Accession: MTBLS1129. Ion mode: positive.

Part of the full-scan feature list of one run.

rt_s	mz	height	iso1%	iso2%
376	255.628	2.7e4	25	-
376	291.253	4.3e4	14	-
377	454.295	2.8e6	19	2
377	476.274	2.6e5	-	-
377	436.282	2.5e5	18	2
377	246.623	2.1e5	19	-
377	492.240	1.5e5	13	-
377	708.487	1.5e5	32	6
377	454.509	1.3e5	12	-
377	449.198	9.9e4	17	3
377	473.268	7.2e4	43	-
377	454.679	5.2e4	21	-
377	357.260	5.0e4	16	-
377	335.279	3.9e4	-	-
377	945.523	3.3e4	40	9
377	494.290	2.8e5	49	-
377	664.462	1.7e5	28	5
377	713.443	2.8e4	30	7
378	987.571	8.3e4	44	-
378	486.301	3.1e4	67	-
378	669.418	5.1e4	27	6
378	496.347	6.8e6	-	-
378	497.346	4.4e6	22	3
378	496.741	4.4e5	-	-
378	276.654	7.2e4	-	-
379	518.322	2.1e6	19	-
379	267.648	1.6e6	23	-
379	991.673	1.5e6	48	11
379	515.317	1.4e6	50	-
379	496.567	1.3e6	22	-
379	599.439	6.6e5	22	3
379	762.981	4.7e5	71	-
379	496.854	4.3e5	-	-
379	478.330	3.1e5	19	-
379	497.854	2.6e5	-	-
379	497.963	2.6e5	-	-
379	497.671	2.0e5	-	-
379	507.321	1.4e5	57	-
379	498.109	1.0e5	-	-
379	496.969	7.6e4	-	-
379	991.989	6.2e4	26	8
379	515.545	5.3e4	-	-
379	499.206	4.7e4	-	-
379	754.989	4.7e4	98	-
379	280.170	4.6e4	22	-
379	356.529	4.2e4	54	-
379	267.943	3.3e4	-	-
379	500.676	2.8e4	-	-
379	502.109	2.6e4	-	-
379	459.250	1.0e5	16	3
379	518.555	8.5e4	-	-
379	625.393	5.9e4	26	4
379	184.073	4.7e4	5	-
379	524.300	4.1e4	33	-
379	620.435	2.1e5	26	4
379	534.293	1.4e5	18	6
379	339.291	1.2e5	17	2
379	526.301	5.1e4	52	-
380	580.292	2.3e5	-	-
380	480.310	1.8e5	18	3
380	765.978	3.0e4	89	-
380	581.367	7.2e4	23	4
380	520.328	4.6e4	12	-
380	597.282	3.4e4	-	-
381	522.357	7.3e5	19	2
381	576.410	3.3e5	24	3
381	528.320	4.9e4	43	-
381	309.625	4.6e4	28	-
381	522.589	2.7e4	-	-
381	532.387	3.9e5	20	-
381	544.337	1.1e5	19	-
381	537.341	9.6e4	21	-
381	280.657	7.9e4	26	-
381	104.106	9.9e4	4	-
382	399.253	1.2e5	-	-
382	471.331	2.6e4	-	-
382	400.344	5.5e5	17	-
382	488.357	2.6e5	22	3
382	421.233	1.9e5	14	2
382	493.312	1.6e5	20	3
382	332.332	3.6e4	21	-
382	444.332	1.3e5	19	3
382	427.306	3.4e4	-	-
383	449.289	1.8e5	23	3
383	383.278	2.7e4	-	-
383	405.261	1.9e5	16	2
383	361.235	1.1e5	17	3
384	125.987	9.2e4	3	-
386	518.257	2.2e5	15	-
386	480.310	3.4e6	34	4
386	502.292	5.5e5	15	-
386	462.298	3.7e5	17	2
386	339.291	3.3e5	17	2
386	259.634	3.0e5	-	-
386	475.215	2.5e5	16	-
386	480.533	2.4e5	24	-
386	499.285	1.9e5	49	-
386	480.708	1.0e5	-	-
386	997.556	9.4e4	42	10
386	480.817	6.6e4	46	-
